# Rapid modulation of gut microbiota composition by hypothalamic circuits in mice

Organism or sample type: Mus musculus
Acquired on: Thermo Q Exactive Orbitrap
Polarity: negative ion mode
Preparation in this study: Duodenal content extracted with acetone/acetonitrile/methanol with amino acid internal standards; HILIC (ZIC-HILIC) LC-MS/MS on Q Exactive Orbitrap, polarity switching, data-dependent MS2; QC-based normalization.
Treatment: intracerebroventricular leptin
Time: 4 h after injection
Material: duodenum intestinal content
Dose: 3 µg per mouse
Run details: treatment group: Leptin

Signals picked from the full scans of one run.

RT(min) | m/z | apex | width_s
29.46 | 272.1250 | 3.1e4 | 29
29.52 | 144.0314 | 3.4e4 | 126
29.52 | 129.9375 | 2.4e4 | 32
29.57 | 183.0552 | 6.7e4 | 83
29.57 | 357.9381 | 4.9e4 | 135
29.57 | 158.9923 | 2.6e4 | 16
29.62 | 132.8691 | 6.3e5 | 90
29.62 | 244.9856 | 3.3e4 | 151
29.62 | 112.9924 | 2.8e4 | 22
29.68 | 172.0989 | 2.9e4 | 48
29.68 | 113.0257 | 2.9e4 | 229
29.73 | 182.9245 | 6.7e4 | 58
29.73 | 401.2918 | 3.5e4 | 55
29.78 | 184.0738 | 2.4e4 | 129
29.84 | 160.0448 | 2.8e4 | 35
29.84 | 210.8432 | 2.6e4 | 23
29.89 | 156.0676 | 2.9e4 | 77
29.95 | 132.9931 | 7.4e5 | 244
29.95 | 66.0097 | 3.3e5 | 161
29.95 | 156.0062 | 8.3e4 | 55
29.95 | 197.0231 | 3.4e4 | 97
29.95 | 182.9694 | 3.2e4 | 68
29.95 | 68.0142 | 2.5e4 | 87
30.00 | 83.0255 | 3.9e5 | 132
30.00 | 182.9979 | 3.3e5 | 93
30.00 | 229.0060 | 2.1e5 | 110
30.00 | 177.0425 | 3.7e4 | 65
30.00 | 193.0875 | 3.2e4 | 26
30.05 | 91.0281 | 1.4e5 | 39
30.05 | 61.9902 | 6.7e4 | 39
30.16 | 119.9502 | 4.2e4 | 23
30.16 | 112.9816 | 3.5e4 | 36
30.16 | 90.9829 | 3.2e4 | 32
30.16 | 148.0296 | 3.1e4 | 94
30.16 | 127.0526 | 2.6e4 | 78
30.21 | 94.9259 | 4.8e5 | 122
30.21 | 82.9724 | 4.6e5 | 36
30.21 | 228.9851 | 2.0e5 | 19
30.21 | 72.9933 | 7.9e4 | 42
30.21 | 183.0553 | 7.1e4 | 168
30.21 | 149.9893 | 4.4e4 | 74
30.21 | 187.0623 | 2.8e4 | 81
30.21 | 122.9771 | 2.7e4 | 61
30.27 | 92.9287 | 7.3e5 | 138
30.27 | 156.0062 | 1.0e5 | 32
30.27 | 164.8921 | 3.1e4 | 48
30.32 | 137.0004 | 4.9e4 | 68
30.32 | 154.9199 | 2.6e4 | 78
30.32 | 210.8433 | 2.6e4 | 61
30.38 | 90.9806 | 1.4e5 | 39
30.49 | 83.0255 | 4.6e5 | 29
30.49 | 66.0097 | 4.3e5 | 42
30.49 | 160.0447 | 2.9e4 | 58
30.49 | 227.0931 | 2.8e4 | 19
30.49 | 186.0426 | 2.8e4 | 42
30.49 | 174.9786 | 2.6e4 | 36
30.49 | 339.9270 | 2.4e4 | 26
30.54 | 82.9724 | 5.5e5 | 26
30.54 | 182.9737 | 5.1e4 | 84
30.54 | 255.0096 | 4.3e4 | 116
30.54 | 112.8973 | 3.5e4 | 129
30.54 | 127.0049 | 2.5e4 | 87
30.65 | 766.5422 | 3.6e4 | 110
30.65 | 146.9478 | 2.4e4 | 45
30.70 | 182.9978 | 3.3e5 | 52
30.70 | 183.0051 | 1.4e5 | 35
30.70 | 61.9900 | 5.7e4 | 19
30.70 | 150.0017 | 4.3e4 | 61
30.70 | 99.9268 | 4.2e4 | 65
30.70 | 185.0233 | 4.0e4 | 119
30.70 | 145.9247 | 3.0e4 | 55
30.70 | 202.9298 | 2.9e4 | 55
30.70 | 180.9010 | 2.8e4 | 45
30.70 | 117.9299 | 2.6e4 | 36
30.75 | 91.0147 | 7.4e4 | 16
30.75 | 99.0096 | 3.3e4 | 94
30.75 | 211.0364 | 3.0e4 | 52
30.81 | 94.9258 | 5.0e5 | 29
30.81 | 83.0255 | 4.6e5 | 13
30.81 | 182.9252 | 5.2e4 | 74
30.81 | 208.9860 | 2.6e4 | 26
30.81 | 109.0169 | 2.5e4 | 48
30.86 | 82.9723 | 4.6e5 | 16
30.86 | 229.0870 | 4.1e4 | 164
30.86 | 74.9403 | 2.5e4 | 103
30.86 | 514.2834 | 2.4e4 | 58
30.91 | 91.0016 | 5.6e5 | 74
30.91 | 183.0572 | 6.0e4 | 55
30.91 | 146.9608 | 4.7e4 | 26
30.91 | 229.9376 | 3.5e4 | 45
30.91 | 124.0086 | 2.9e4 | 68
30.91 | 227.0932 | 2.9e4 | 42
30.91 | 137.9063 | 2.6e4 | 26
30.91 | 120.9292 | 2.5e4 | 39
30.97 | 132.9931 | 8.2e5 | 42
30.97 | 91.0275 | 1.5e5 | 58
30.97 | 137.0004 | 7.0e4 | 26
30.97 | 122.0010 | 5.6e4 | 132
30.97 | 213.9115 | 3.2e4 | 81
30.97 | 154.9294 | 3.0e4 | 94
